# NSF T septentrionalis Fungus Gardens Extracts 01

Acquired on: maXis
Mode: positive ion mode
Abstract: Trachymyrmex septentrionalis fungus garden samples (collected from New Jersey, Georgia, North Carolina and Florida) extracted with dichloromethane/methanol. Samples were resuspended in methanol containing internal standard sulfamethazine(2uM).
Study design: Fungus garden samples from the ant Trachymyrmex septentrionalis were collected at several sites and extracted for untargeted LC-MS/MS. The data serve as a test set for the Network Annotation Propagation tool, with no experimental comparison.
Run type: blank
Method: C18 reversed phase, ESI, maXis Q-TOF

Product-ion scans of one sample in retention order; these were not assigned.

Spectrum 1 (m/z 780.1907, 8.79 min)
m/z | intensidade
223.0631 | 45
285.0085 | 50
341.0165 | 49
344.9745 | 38
355.0700 | 97
356.0682 | 51
357.0524 | 58
359.0306 | 95
415.0337 | 100
693.9927 | 98

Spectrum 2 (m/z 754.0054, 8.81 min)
m/z | intensidade
309.1957 | 5
313.1482 | 5
428.7046 | 7
579.9354 | 7
627.2842 | 4
711.9545 | 100
712.3056 | 4
712.9711 | 9
713.9523 | 44
714.9642 | 14

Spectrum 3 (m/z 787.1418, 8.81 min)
m/z | intensidade
184.0771 | 23
324.1348 | 13
358.0703 | 10
380.2261 | 11
425.3268 | 11
520.1371 | 11
724.5010 | 10
747.9474 | 31
785.1484 | 100
787.1439 | 63

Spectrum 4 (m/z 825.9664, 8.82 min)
m/z | intensidade
196.0616 | 5
352.2061 | 5
430.1867 | 4
566.5385 | 5
581.9335 | 4
690.0123 | 4
783.9207 | 4
822.0112 | 5
823.0012 | 6
825.9668 | 100

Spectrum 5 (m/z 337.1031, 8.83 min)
m/z | intensidade
202.0522 | 72
207.9455 | 68
215.1820 | 89
225.0412 | 69
245.8372 | 61
256.2615 | 100
321.2994 | 60
335.2431 | 55

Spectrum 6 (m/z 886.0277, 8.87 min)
m/z | intensidade
221.1256 | 16
294.0400 | 21
379.2199 | 16
385.2413 | 16
394.6854 | 18
581.2879 | 13
697.0168 | 13
842.1975 | 13
843.9843 | 100
845.0813 | 14

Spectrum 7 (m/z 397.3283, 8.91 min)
m/z | intensidade
275.0188 | 17
330.0855 | 9
337.2139 | 12
363.3188 | 19
379.3156 | 23
395.2365 | 12
395.3492 | 23
397.3289 | 100

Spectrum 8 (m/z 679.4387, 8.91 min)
m/z | intensidade
197.0770 | 9
211.0938 | 9
227.1348 | 7
368.2846 | 7
423.2008 | 8
491.3366 | 11
505.3508 | 14
597.9467 | 76
677.4152 | 19
679.4424 | 100

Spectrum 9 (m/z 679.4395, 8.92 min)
m/z | intensidade
233.1351 | 13
337.2240 | 13
423.1982 | 14
505.3470 | 22
590.2693 | 14
597.9517 | 100
599.9366 | 24
677.4442 | 20
677.5205 | 14
679.4380 | 78

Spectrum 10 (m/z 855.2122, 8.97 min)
m/z | intensidade
285.0106 | 32
286.0130 | 31
299.0585 | 40
355.0713 | 71
359.0323 | 36
400.9806 | 55
418.9901 | 35
489.0579 | 62
491.0528 | 28
809.0109 | 100

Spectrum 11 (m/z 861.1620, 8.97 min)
m/z | intensidade
302.0493 | 13
338.9606 | 13
377.0106 | 10
415.0535 | 11
430.0962 | 10
596.9533 | 13
826.6138 | 12
830.6356 | 12
859.1614 | 95
861.1626 | 100

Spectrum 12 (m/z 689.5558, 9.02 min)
m/z | intensidade
223.0920 | 18
227.1276 | 18
265.1476 | 19
268.9941 | 20
313.2861 | 19
331.3027 | 100
332.3065 | 21
523.4238 | 32
524.4207 | 24
525.9065 | 16

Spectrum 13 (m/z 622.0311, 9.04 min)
m/z | intensidade
256.1564 | 17
477.9840 | 32
497.3874 | 14
522.2325 | 14
540.0083 | 32
601.4938 | 13
618.4385 | 15
619.1041 | 19
619.4504 | 25
622.0356 | 100

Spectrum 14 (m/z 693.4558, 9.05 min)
m/z | intensidade
265.9498 | 6
296.9834 | 8
331.2964 | 9
412.7251 | 6
483.3789 | 6
496.9905 | 7
505.3516 | 22
691.4417 | 11
691.4985 | 16
693.4551 | 100

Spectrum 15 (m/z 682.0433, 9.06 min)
m/z | intensidade
288.9646 | 12
350.2651 | 14
350.7722 | 15
351.9217 | 11
352.2784 | 10
368.2822 | 14
382.7903 | 10
395.2312 | 12
569.3508 | 10
597.9517 | 100

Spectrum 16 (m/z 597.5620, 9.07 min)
m/z | intensidade
241.0971 | 13
304.9066 | 10
305.9279 | 11
346.2849 | 14
356.0657 | 12
375.1729 | 10
378.8723 | 11
399.2272 | 11
549.3929 | 11
597.5670 | 100

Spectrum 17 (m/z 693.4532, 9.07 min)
m/z | intensidade
267.0012 | 20
331.3191 | 13
332.3029 | 10
437.2194 | 16
505.3511 | 40
535.9746 | 9
537.9653 | 9
633.1524 | 12
691.5305 | 14
693.4545 | 100

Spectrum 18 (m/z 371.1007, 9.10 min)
m/z | intensidade
267.0000 | 40
268.0007 | 15
268.9788 | 35
269.9789 | 10
281.0531 | 21
282.0468 | 9
285.0090 | 100
286.0057 | 20
299.0613 | 53
303.0220 | 19

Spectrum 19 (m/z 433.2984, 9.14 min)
m/z | intensidade
164.9800 | 13
196.9915 | 21
213.0041 | 32
229.0029 | 100
229.9993 | 17
230.9885 | 17
231.0271 | 14
247.0102 | 62
248.0141 | 28
251.0429 | 44

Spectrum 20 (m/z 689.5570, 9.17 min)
m/z | intensidade
238.9663 | 39
267.0024 | 34
313.2911 | 29
314.1035 | 18
314.3027 | 26
331.3024 | 100
332.3031 | 24
359.0580 | 21
524.4033 | 32
687.4111 | 24

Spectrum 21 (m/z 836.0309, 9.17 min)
m/z | intensidade
239.0904 | 14
259.0072 | 14
312.2558 | 15
429.0929 | 17
453.2993 | 15
604.3070 | 14
807.9959 | 100
809.0134 | 23
833.5916 | 15
836.0349 | 95

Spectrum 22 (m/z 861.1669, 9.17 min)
m/z | intensidade
275.2044 | 9
288.0081 | 7
311.2244 | 8
357.0721 | 8
422.9986 | 8
492.0618 | 8
859.1647 | 100
859.2346 | 10
859.5604 | 11
861.1604 | 65

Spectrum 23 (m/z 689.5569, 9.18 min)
m/z | intensidade
251.1264 | 28
267.0010 | 34
313.2887 | 41
331.3065 | 100
332.3000 | 35
377.2802 | 50
416.0392 | 30
513.9161 | 26
524.4036 | 29
534.4067 | 29

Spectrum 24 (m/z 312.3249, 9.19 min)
m/z | intensidade
214.2157 | 13
228.2306 | 13
229.2400 | 7
277.1173 | 5
310.3059 | 8
312.3234 | 100

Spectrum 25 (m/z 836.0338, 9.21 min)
m/z | intensidade
338.2934 | 12
400.9935 | 17
471.3462 | 14
497.3780 | 13
506.2001 | 14
572.1063 | 13
808.0013 | 100
808.9950 | 13
814.4229 | 12
836.0447 | 27

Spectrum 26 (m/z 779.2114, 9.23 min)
m/z | intensidade
223.0628 | 51
225.0407 | 17
285.0059 | 22
299.0592 | 68
300.0608 | 19
355.0692 | 100
356.0679 | 25
357.0720 | 16
429.0885 | 36
693.9897 | 92

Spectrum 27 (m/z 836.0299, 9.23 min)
m/z | intensidade
210.9296 | 13
212.8202 | 13
244.1079 | 14
247.2384 | 15
311.2462 | 14
360.3338 | 18
397.0900 | 14
599.0769 | 14
808.0031 | 100
836.0278 | 73

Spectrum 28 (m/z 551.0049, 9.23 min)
m/z | intensidade
297.0708 | 58
299.0536 | 55
300.2560 | 50
315.2295 | 73
355.0714 | 68
373.0779 | 48
455.4878 | 100
506.3785 | 54
549.3713 | 50
549.4881 | 62

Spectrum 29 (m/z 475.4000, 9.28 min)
m/z | intensidade
207.0256 | 23
221.0477 | 21
223.0635 | 26
225.0419 | 41
235.9568 | 22
239.0884 | 35
285.0076 | 42
299.0618 | 100
303.0194 | 37
355.0704 | 37

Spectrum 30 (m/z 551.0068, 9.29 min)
m/z | intensidade
221.0820 | 72
279.2249 | 85
285.1115 | 95
367.9579 | 70
385.9961 | 75
413.2581 | 100
432.4719 | 76
436.4091 | 67
453.9408 | 91
467.3755 | 76

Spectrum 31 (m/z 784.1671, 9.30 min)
m/z | intensidade
225.0393 | 11
299.0622 | 10
355.0665 | 13
356.0724 | 10
357.0659 | 20
358.0641 | 15
361.0247 | 12
393.2944 | 21
413.2657 | 12
784.1682 | 100

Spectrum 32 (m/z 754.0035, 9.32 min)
m/z | intensidade
217.0447 | 6
376.2791 | 5
414.2757 | 8
525.1072 | 5
579.9276 | 10
684.3363 | 6
711.9598 | 100
712.9628 | 13
713.9501 | 39
714.9514 | 10

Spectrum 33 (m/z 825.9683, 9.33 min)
m/z | intensidade
230.1204 | 5
271.9200 | 5
358.0979 | 6
358.8975 | 6
503.3939 | 7
523.3906 | 6
709.3705 | 5
778.8975 | 5
822.0381 | 7
825.9663 | 100

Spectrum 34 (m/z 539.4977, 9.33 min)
m/z | intensidade
203.1314 | 14
281.0543 | 12
282.2795 | 100
283.2897 | 22
287.0043 | 10
299.0618 | 12
299.3098 | 9
352.0407 | 11
362.3077 | 10
378.9677 | 11

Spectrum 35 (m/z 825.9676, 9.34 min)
m/z | intensidade
254.1255 | 5
347.1644 | 4
375.1135 | 4
400.7443 | 4
505.0854 | 5
526.1598 | 5
542.1420 | 5
551.5479 | 4
822.5828 | 6
825.9678 | 100

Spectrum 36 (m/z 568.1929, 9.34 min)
m/z | intensidade
223.0619 | 23
225.0422 | 33
237.0813 | 100
281.0543 | 28
285.0063 | 34
299.0603 | 100
300.0626 | 30
355.0664 | 40
357.0699 | 17
359.0295 | 24

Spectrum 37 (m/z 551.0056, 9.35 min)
m/z | intensidade
195.9468 | 77
210.8211 | 75
225.0464 | 82
267.1614 | 74
355.0715 | 100
367.4411 | 81
368.1615 | 69
441.4579 | 77
443.0084 | 81
480.9857 | 96

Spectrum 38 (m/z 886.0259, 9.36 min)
m/z | intensidade
247.0062 | 8
343.7746 | 11
450.9530 | 8
616.6566 | 11
623.4156 | 9
660.8768 | 8
769.3000 | 8
843.9832 | 100
844.9858 | 29
845.9940 | 9

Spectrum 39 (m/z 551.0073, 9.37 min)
m/z | intensidade
199.0967 | 73
311.2015 | 79
328.9564 | 86
355.0717 | 97
360.0317 | 79
454.9257 | 72
471.9912 | 86
491.1717 | 69
543.9454 | 69
545.9609 | 100

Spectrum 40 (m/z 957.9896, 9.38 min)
m/z | intensidade
233.1735 | 11
341.1532 | 14
399.1820 | 15
497.1735 | 13
559.3804 | 13
586.4849 | 14
665.0593 | 13
671.9924 | 12
844.0865 | 14
957.9968 | 100

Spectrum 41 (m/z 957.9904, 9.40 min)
m/z | intensidade
413.2052 | 13
454.0277 | 11
589.5572 | 11
622.0323 | 15
631.6694 | 14
698.0407 | 12
802.9582 | 12
839.9941 | 14
915.9462 | 12
957.9866 | 100

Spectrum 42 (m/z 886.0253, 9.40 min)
m/z | intensidade
253.1764 | 19
368.0820 | 15
401.9791 | 13
414.2572 | 14
546.6454 | 13
571.6509 | 14
789.4856 | 13
843.9906 | 100
844.9908 | 14
850.0649 | 12

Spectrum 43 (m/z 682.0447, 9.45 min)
m/z | intensidade
220.9624 | 17
238.1102 | 18
259.0768 | 12
311.2180 | 12
439.3145 | 13
565.4894 | 15
597.9503 | 100
599.9373 | 34
633.4127 | 12
679.4641 | 23

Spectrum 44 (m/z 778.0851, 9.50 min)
m/z | intensidade
206.1062 | 3
223.0661 | 3
299.0690 | 4
355.0676 | 10
359.0286 | 4
429.0858 | 4
553.9710 | 3
693.9926 | 100
694.9932 | 13
695.9865 | 3

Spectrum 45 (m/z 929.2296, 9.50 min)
m/z | intensidade
239.0933 | 27
299.0605 | 86
355.0715 | 100
356.0712 | 56
357.0679 | 49
359.0305 | 32
360.0327 | 40
415.0375 | 29
429.0889 | 58
929.2248 | 44

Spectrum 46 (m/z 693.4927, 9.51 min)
m/z | intensidade
203.1230 | 57
277.1672 | 49
284.2746 | 69
291.2132 | 63
330.3492 | 47
491.3333 | 77
575.4897 | 83
577.5209 | 100
597.5020 | 57
657.1026 | 47

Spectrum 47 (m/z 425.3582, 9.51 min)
m/z | intensidade
214.9463 | 10
215.0090 | 12
239.0650 | 13
252.9422 | 11
283.1100 | 11
327.9408 | 5
360.9534 | 10
423.2438 | 7
425.3608 | 100

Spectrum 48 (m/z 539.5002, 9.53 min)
m/z | intensidade
233.0175 | 11
282.2781 | 100
299.0656 | 13
299.3024 | 16
329.0049 | 11
396.2784 | 14
425.4845 | 16
499.4796 | 10
536.6183 | 13
537.6232 | 11

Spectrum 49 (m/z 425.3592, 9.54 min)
m/z | intensidade
190.1483 | 13
195.9751 | 13
198.0927 | 23
324.3380 | 16
351.2414 | 19
363.3109 | 19
365.0463 | 16
365.1860 | 12
423.2780 | 19
425.3632 | 100

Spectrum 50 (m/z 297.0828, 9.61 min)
m/z | intensidade
225.0477 | 20
248.9912 | 17
249.9838 | 20
265.0189 | 18
266.9980 | 40
268.9951 | 17
281.0547 | 33
282.0510 | 21
283.0312 | 100
284.0346 | 25

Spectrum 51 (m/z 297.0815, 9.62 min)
m/z | intensidade
193.9752 | 19
225.0442 | 30
248.9873 | 23
256.2794 | 26
265.0208 | 27
266.0174 | 20
267.0019 | 100
281.0523 | 39
282.0547 | 22
284.0251 | 65

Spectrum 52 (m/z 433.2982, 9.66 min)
m/z | intensidade
178.9975 | 21
194.9959 | 32
213.0061 | 62
214.0089 | 23
214.9807 | 29
229.0005 | 100
230.0002 | 26
247.0123 | 93
248.0116 | 23
267.0850 | 34

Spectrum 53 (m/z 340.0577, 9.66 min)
m/z | intensidade
197.0439 | 6
199.9636 | 4
215.1305 | 5
223.2088 | 4
225.0495 | 11
250.1451 | 5
256.2688 | 12
257.2878 | 7
320.0612 | 7
340.0543 | 100

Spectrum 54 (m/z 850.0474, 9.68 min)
m/z | intensidade
223.0632 | 11
225.0411 | 6
299.0607 | 16
300.0610 | 4
355.0701 | 33
356.0693 | 9
359.0268 | 9
429.0867 | 16
808.0014 | 100
809.0078 | 18

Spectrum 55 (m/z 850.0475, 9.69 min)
m/z | intensidade
223.0613 | 10
225.0418 | 7
299.0612 | 20
355.0678 | 33
356.0716 | 13
357.0693 | 7
359.0264 | 11
429.0876 | 17
808.0003 | 100
809.0058 | 19

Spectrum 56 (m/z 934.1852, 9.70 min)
m/z | intensidade
299.0616 | 7
356.0688 | 9
357.0694 | 16
358.0645 | 8
359.0296 | 9
360.0250 | 9
361.0273 | 18
417.0393 | 14
418.0335 | 7
934.1852 | 100

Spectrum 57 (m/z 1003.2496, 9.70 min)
m/z | intensidade
355.0670 | 100
356.0710 | 47
359.0295 | 31
371.0974 | 57
415.0429 | 45
429.0867 | 37
475.0028 | 43
489.0519 | 54
490.0561 | 49
563.0715 | 51

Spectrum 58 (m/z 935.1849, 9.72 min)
m/z | intensidade
225.0900 | 7
226.0404 | 7
269.9814 | 8
357.0474 | 17
374.0952 | 9
418.0385 | 9
472.2426 | 7
476.9885 | 9
933.1805 | 100
935.1786 | 95

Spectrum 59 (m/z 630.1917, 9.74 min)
m/z | intensidade
207.0318 | 24
225.0458 | 88
266.9972 | 27
281.1241 | 21
285.0116 | 58
299.0633 | 65
341.0127 | 25
355.0701 | 100
356.0714 | 70
357.0672 | 34

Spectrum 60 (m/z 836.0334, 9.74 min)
m/z | intensidade
207.0822 | 15
223.0577 | 16
355.0692 | 20
565.1927 | 13
628.8983 | 15
757.5062 | 18
808.0007 | 100
808.9944 | 19
833.0940 | 19
836.0250 | 49

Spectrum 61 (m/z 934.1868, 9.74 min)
m/z | intensidade
217.1046 | 16
273.2094 | 13
344.0195 | 17
356.0675 | 19
359.0431 | 17
416.0366 | 34
604.8745 | 13
931.2060 | 18
932.2452 | 12
934.1785 | 100

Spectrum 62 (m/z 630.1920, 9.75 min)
m/z | intensidade
223.0621 | 21
225.0398 | 62
262.1635 | 16
268.9774 | 16
281.0513 | 19
285.0122 | 23
299.0552 | 22
300.0665 | 17
355.0717 | 100
356.0684 | 29

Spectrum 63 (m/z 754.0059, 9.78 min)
m/z | intensidade
266.9505 | 7
406.2262 | 5
408.8860 | 5
489.9295 | 5
579.9407 | 6
611.2429 | 5
711.9597 | 100
712.9593 | 20
713.9562 | 37
750.7615 | 5

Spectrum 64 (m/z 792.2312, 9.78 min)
m/z | intensidade
223.0658 | 16
281.0449 | 16
299.0652 | 12
341.0169 | 30
355.0688 | 100
356.0703 | 24
357.0664 | 10
359.0291 | 21
747.9362 | 27
748.9432 | 11

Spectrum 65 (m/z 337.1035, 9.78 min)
m/z | intensidade
222.1005 | 75
231.0303 | 56
256.2620 | 100
294.3158 | 58
294.3399 | 72
321.1336 | 71
335.1847 | 61

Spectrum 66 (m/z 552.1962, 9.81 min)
m/z | intensidade
223.0633 | 45
225.0422 | 74
267.0001 | 30
285.0103 | 82
299.0627 | 100
300.0639 | 54
355.0694 | 53
356.0704 | 28
359.0305 | 36
550.6329 | 34

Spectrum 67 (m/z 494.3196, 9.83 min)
m/z | intensidade
239.1104 | 14
253.0420 | 50
307.1125 | 8
309.1078 | 100
327.1183 | 12
365.1678 | 56
366.1713 | 17
385.1748 | 8
408.7928 | 7
491.3392 | 6

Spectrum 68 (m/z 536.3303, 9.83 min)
m/z | intensidade
253.0431 | 55
280.2651 | 13
282.2795 | 100
309.1021 | 73
310.1062 | 48
311.1096 | 12
365.1672 | 72
366.1736 | 37
381.1467 | 15
518.9578 | 12

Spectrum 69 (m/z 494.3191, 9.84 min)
m/z | intensidade
227.0462 | 13
237.0725 | 11
253.0404 | 58
284.8212 | 13
294.8774 | 13
309.1093 | 60
359.0341 | 12
365.1681 | 100
391.3065 | 21
392.3089 | 13

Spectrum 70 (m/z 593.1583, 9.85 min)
m/z | intensidade
266.9980 | 39
267.9981 | 31
281.0506 | 52
285.0064 | 91
286.0096 | 26
299.0629 | 100
300.0624 | 38
355.0701 | 72
356.0712 | 43
373.0731 | 24

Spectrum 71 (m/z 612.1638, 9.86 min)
m/z | intensidade
223.0645 | 42
225.0432 | 68
226.0434 | 17
281.0524 | 29
285.0107 | 22
299.0608 | 100
300.0607 | 30
301.0595 | 21
355.0692 | 86
356.0691 | 25

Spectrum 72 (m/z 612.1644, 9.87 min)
m/z | intensidade
223.0632 | 33
225.0425 | 44
281.0516 | 36
285.0092 | 24
299.0606 | 100
300.0607 | 28
301.0603 | 19
355.0685 | 77
356.0691 | 34
357.0646 | 14

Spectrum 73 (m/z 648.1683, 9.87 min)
m/z | intensidade
227.0449 | 78
237.0802 | 48
239.0836 | 60
287.0121 | 47
288.0000 | 46
301.0555 | 50
302.0578 | 70
356.0706 | 68
357.0670 | 61
358.0752 | 100

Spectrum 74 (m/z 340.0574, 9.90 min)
m/z | intensidade
191.8859 | 6
197.0502 | 12
213.1404 | 4
225.0373 | 10
256.2613 | 18
257.2801 | 6
297.1644 | 5
311.1851 | 6
338.3381 | 6
340.0572 | 100

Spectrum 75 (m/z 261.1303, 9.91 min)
m/z | intensidade
189.0993 | 100
204.8804 | 65
205.1237 | 83
209.0672 | 67
217.2462 | 29
257.9803 | 64
259.1977 | 91
259.3185 | 54

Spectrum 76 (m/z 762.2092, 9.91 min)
m/z | intensidade
285.0056 | 48
299.0623 | 54
341.0160 | 46
355.0689 | 100
356.0713 | 23
357.0661 | 33
359.0302 | 33
360.0312 | 24
418.9886 | 46
429.0913 | 27

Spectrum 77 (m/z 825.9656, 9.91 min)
m/z | intensidade
285.0258 | 8
420.0006 | 10
529.1165 | 9
590.4911 | 7
607.3953 | 9
767.1287 | 8
769.4194 | 8
801.0386 | 7
822.0191 | 27
825.9655 | 100

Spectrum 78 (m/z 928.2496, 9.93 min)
m/z | intensidade
299.0606 | 39
300.0625 | 14
355.0691 | 100
356.0696 | 44
359.0291 | 22
371.1000 | 20
429.0888 | 30
430.0887 | 16
924.0068 | 38
925.0145 | 14

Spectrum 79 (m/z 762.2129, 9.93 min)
m/z | intensidade
285.0076 | 34
299.0634 | 38
341.0238 | 29
343.0024 | 32
355.0693 | 100
359.0280 | 37
361.0263 | 35
415.0389 | 32
475.0008 | 32
693.9948 | 47

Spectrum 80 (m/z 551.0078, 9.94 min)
m/z | intensidade
223.0669 | 79
225.0443 | 45
299.3075 | 88
354.7992 | 57
355.0691 | 100
397.9733 | 54
453.9789 | 50
491.4440 | 45
523.9507 | 55
549.4573 | 51

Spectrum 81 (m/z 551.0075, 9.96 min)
m/z | intensidade
285.0218 | 100
295.2745 | 47
299.0719 | 47
359.0408 | 77
424.9801 | 54
478.1786 | 54
488.4635 | 66
507.8828 | 63
548.5021 | 69
549.3574 | 48

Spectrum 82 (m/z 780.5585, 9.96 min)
m/z | intensidade
233.1735 | 5
261.1641 | 5
299.0695 | 6
355.0626 | 6
357.0658 | 5
359.0299 | 5
430.0965 | 5
693.9925 | 100
694.9948 | 12
736.0381 | 10

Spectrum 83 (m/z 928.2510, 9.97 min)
m/z | intensidade
223.0641 | 35
299.0628 | 62
355.0710 | 100
356.0687 | 47
357.0700 | 34
359.0265 | 57
371.1042 | 21
373.0937 | 19
429.0873 | 48
924.0161 | 25

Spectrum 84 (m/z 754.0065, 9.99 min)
m/z | intensidade
233.9791 | 5
261.1741 | 4
313.2744 | 6
337.9201 | 5
404.9564 | 4
708.0142 | 5
711.9524 | 100
712.9658 | 21
713.9554 | 22
714.9513 | 8

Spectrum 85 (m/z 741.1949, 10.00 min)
m/z | intensidade
225.0429 | 21
239.0938 | 18
281.0486 | 29
299.0620 | 100
300.0674 | 18
326.9679 | 14
341.0163 | 23
359.0290 | 59
360.0280 | 21
415.0363 | 22

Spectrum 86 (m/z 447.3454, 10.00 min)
m/z | intensidade
203.1095 | 18
208.0272 | 19
225.0453 | 36
324.9856 | 24
341.0203 | 23
342.0104 | 26
359.0298 | 100
359.2734 | 17
360.0331 | 35
445.2752 | 19

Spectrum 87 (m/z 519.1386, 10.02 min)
m/z | intensidade
225.0412 | 15
239.0956 | 12
266.0216 | 8
281.0509 | 39
284.0385 | 11
299.0625 | 100
300.0627 | 45
326.9655 | 35
344.9760 | 31
345.9713 | 9

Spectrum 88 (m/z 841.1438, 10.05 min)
m/z | intensidade
358.0659 | 11
403.9918 | 10
416.0243 | 9
477.9938 | 10
619.3957 | 10
781.1852 | 100
782.1912 | 87
783.1835 | 62
783.3417 | 13
784.1848 | 39

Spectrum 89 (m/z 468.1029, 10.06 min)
m/z | intensidade
228.0383 | 27
279.0960 | 25
283.0498 | 30
300.0576 | 24
340.0373 | 21
357.0592 | 22
360.0204 | 22
361.0251 | 56
364.0182 | 22
468.1036 | 100

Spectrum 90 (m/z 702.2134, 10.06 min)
m/z | intensidade
223.0621 | 45
225.0408 | 22
285.0114 | 15
299.0610 | 48
355.0695 | 100
356.0649 | 39
359.0269 | 41
360.0256 | 26
399.1182 | 15
579.9785 | 16

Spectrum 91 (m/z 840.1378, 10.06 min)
m/z | intensidade
292.2124 | 20
373.1016 | 18
407.2960 | 22
542.1411 | 22
781.1818 | 76
782.1873 | 100
783.1901 | 49
784.1804 | 29
836.0148 | 42
837.0134 | 18

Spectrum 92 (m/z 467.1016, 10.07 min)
m/z | intensidade
226.0389 | 7
229.0213 | 9
286.0158 | 7
343.0190 | 10
344.0142 | 8
356.9396 | 8
360.0198 | 11
361.0254 | 32
362.0284 | 11
467.0979 | 100

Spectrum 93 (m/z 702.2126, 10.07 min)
m/z | intensidade
223.0701 | 25
225.0424 | 21
285.0094 | 23
299.0559 | 36
301.0545 | 33
341.0172 | 23
355.0740 | 100
356.0709 | 52
359.0292 | 18
579.9841 | 29

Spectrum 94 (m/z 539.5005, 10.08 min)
m/z | intensidade
282.0664 | 14
282.2394 | 14
282.2780 | 100
283.2857 | 13
299.0608 | 19
299.3065 | 28
303.0580 | 14
355.0681 | 34
415.0321 | 15
500.2296 | 15

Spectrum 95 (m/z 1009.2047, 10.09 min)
m/z | intensidade
355.0666 | 10
356.0667 | 11
357.0634 | 10
358.0635 | 7
359.0418 | 19
417.0364 | 12
418.0370 | 12
782.1797 | 8
1007.1966 | 100
1009.2004 | 64

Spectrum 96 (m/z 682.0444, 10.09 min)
m/z | intensidade
427.0845 | 12
495.2644 | 24
496.2680 | 13
551.3423 | 11
561.9599 | 11
563.5061 | 18
597.9486 | 100
598.9530 | 15
599.9592 | 42
607.3978 | 29

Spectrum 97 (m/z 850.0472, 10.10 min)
m/z | intensidade
285.0083 | 6
299.0591 | 7
355.0703 | 27
356.0726 | 11
357.0699 | 9
359.0282 | 14
360.0271 | 5
371.1031 | 8
808.0032 | 100
809.0009 | 15

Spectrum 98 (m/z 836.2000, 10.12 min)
m/z | intensidade
285.0118 | 37
299.0666 | 54
355.0726 | 100
356.0717 | 31
415.0384 | 32
416.0335 | 31
475.0042 | 29
489.0547 | 49
563.0909 | 24
807.9973 | 73

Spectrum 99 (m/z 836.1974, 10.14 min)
m/z | intensidade
285.0060 | 26
355.0722 | 35
359.0318 | 44
361.0263 | 28
401.9762 | 29
415.0386 | 57
416.0360 | 34
475.0079 | 47
476.0038 | 31
808.0139 | 100

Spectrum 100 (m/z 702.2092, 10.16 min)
m/z | intensidade
223.0685 | 29
224.0643 | 22
225.0427 | 22
285.0030 | 40
299.0619 | 64
300.0624 | 42
355.0688 | 100
356.0707 | 49
359.0261 | 44
431.0882 | 26

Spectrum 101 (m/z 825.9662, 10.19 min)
m/z | intensidade
239.1020 | 10
297.1753 | 9
353.1638 | 9
470.9170 | 11
481.3605 | 9
496.2714 | 8
567.4336 | 10
789.0676 | 10
821.9987 | 12
825.9673 | 100

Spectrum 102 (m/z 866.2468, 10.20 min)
m/z | intensidade
223.0627 | 22
225.0470 | 15
237.0793 | 35
299.0614 | 22
355.0685 | 100
356.0755 | 25
357.0747 | 16
359.0253 | 42
429.0912 | 41
430.0914 | 17

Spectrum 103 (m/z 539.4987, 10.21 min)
m/z | intensidade
245.2263 | 15
263.2336 | 14
281.2879 | 15
282.2781 | 100
283.2774 | 30
299.0591 | 22
379.2610 | 15
416.0262 | 12
495.3410 | 12
537.3549 | 18

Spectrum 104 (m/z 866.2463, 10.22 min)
m/z | intensidade
223.0663 | 20
237.0804 | 42
297.0832 | 19
299.0594 | 40
341.0197 | 20
355.0689 | 100
356.0714 | 33
371.1013 | 33
407.2959 | 19
429.0896 | 28

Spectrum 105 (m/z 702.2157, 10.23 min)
m/z | intensidade
223.0648 | 18
225.0424 | 29
281.0551 | 20
285.0098 | 20
299.0604 | 54
341.0172 | 32
355.0709 | 100
356.0654 | 22
359.0268 | 41
429.0882 | 18

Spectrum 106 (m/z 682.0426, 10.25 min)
m/z | intensidade
225.0428 | 15
299.0640 | 24
465.9299 | 16
496.2632 | 14
551.3280 | 45
553.3333 | 18
563.4947 | 13
597.9521 | 100
599.9470 | 23
607.3865 | 22

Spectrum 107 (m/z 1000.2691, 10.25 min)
m/z | intensidade
281.0500 | 25
298.0862 | 23
299.0695 | 27
300.0603 | 25
355.0724 | 100
356.0667 | 50
359.0299 | 35
371.1075 | 36
374.0998 | 27
430.0808 | 24

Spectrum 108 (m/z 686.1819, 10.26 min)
m/z | intensidade
223.0645 | 74
225.0433 | 70
281.0497 | 50
299.0630 | 100
300.0624 | 53
301.0620 | 23
355.0710 | 98
356.0727 | 29
359.0258 | 22
599.9502 | 26

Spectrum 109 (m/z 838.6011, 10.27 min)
m/z | intensidade
233.1819 | 28
239.0927 | 24
283.0504 | 26
299.0689 | 19
341.1904 | 19
355.0710 | 29
418.9909 | 21
778.5223 | 19
836.0275 | 100
837.0412 | 29

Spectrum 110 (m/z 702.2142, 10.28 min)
m/z | intensidade
225.0387 | 17
285.0031 | 28
299.0634 | 27
355.0695 | 100
357.0654 | 29
359.0315 | 22
360.0356 | 27
475.0009 | 16
489.0540 | 18
579.9799 | 17

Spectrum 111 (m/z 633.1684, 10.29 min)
m/z | intensidade
225.0590 | 16
287.0105 | 17
299.0648 | 21
301.0593 | 19
357.0644 | 33
358.0771 | 20
432.0841 | 14
631.1723 | 100
631.4850 | 16
633.1671 | 27

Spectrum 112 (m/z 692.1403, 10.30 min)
m/z | intensidade
209.0158 | 24
209.0334 | 18
223.0594 | 61
301.0606 | 34
355.0634 | 23
357.0764 | 43
358.0655 | 21
689.4911 | 17
690.5167 | 17
692.1328 | 100

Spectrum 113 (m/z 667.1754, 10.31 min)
m/z | intensidade
221.0810 | 35
239.0921 | 54
240.0928 | 25
285.0106 | 48
299.0623 | 40
341.0163 | 44
355.0702 | 57
359.0253 | 100
360.0269 | 51
361.0284 | 34

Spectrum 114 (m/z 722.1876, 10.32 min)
m/z | intensidade
237.0794 | 61
238.0790 | 33
239.0788 | 49
355.0694 | 41
356.0681 | 50
357.0687 | 100
358.0689 | 52
359.0270 | 34
361.0269 | 43
722.1808 | 59

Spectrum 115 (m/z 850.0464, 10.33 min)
m/z | intensidade
281.0535 | 4
299.0581 | 4
300.0608 | 3
355.0671 | 12
371.0978 | 4
373.0941 | 3
675.9850 | 2
808.0029 | 100
809.0024 | 21
809.9963 | 4

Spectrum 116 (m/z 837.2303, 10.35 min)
m/z | intensidade
299.0596 | 45
355.0707 | 100
356.0676 | 55
357.0654 | 49
359.0291 | 84
361.0303 | 39
429.0829 | 34
430.0845 | 37
476.0103 | 32
807.9968 | 54

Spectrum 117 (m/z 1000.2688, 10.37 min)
m/z | intensidade
299.0605 | 46
355.0688 | 100
356.0699 | 30
357.0710 | 24
359.0251 | 31
360.0300 | 24
371.1025 | 44
372.0995 | 23
429.0886 | 70
430.0867 | 23

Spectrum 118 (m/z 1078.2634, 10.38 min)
m/z | intensidade
223.0622 | 37
239.0960 | 41
299.0587 | 35
355.0691 | 100
357.0559 | 38
359.0340 | 62
415.0332 | 52
416.0402 | 71
429.0860 | 47
563.0687 | 37
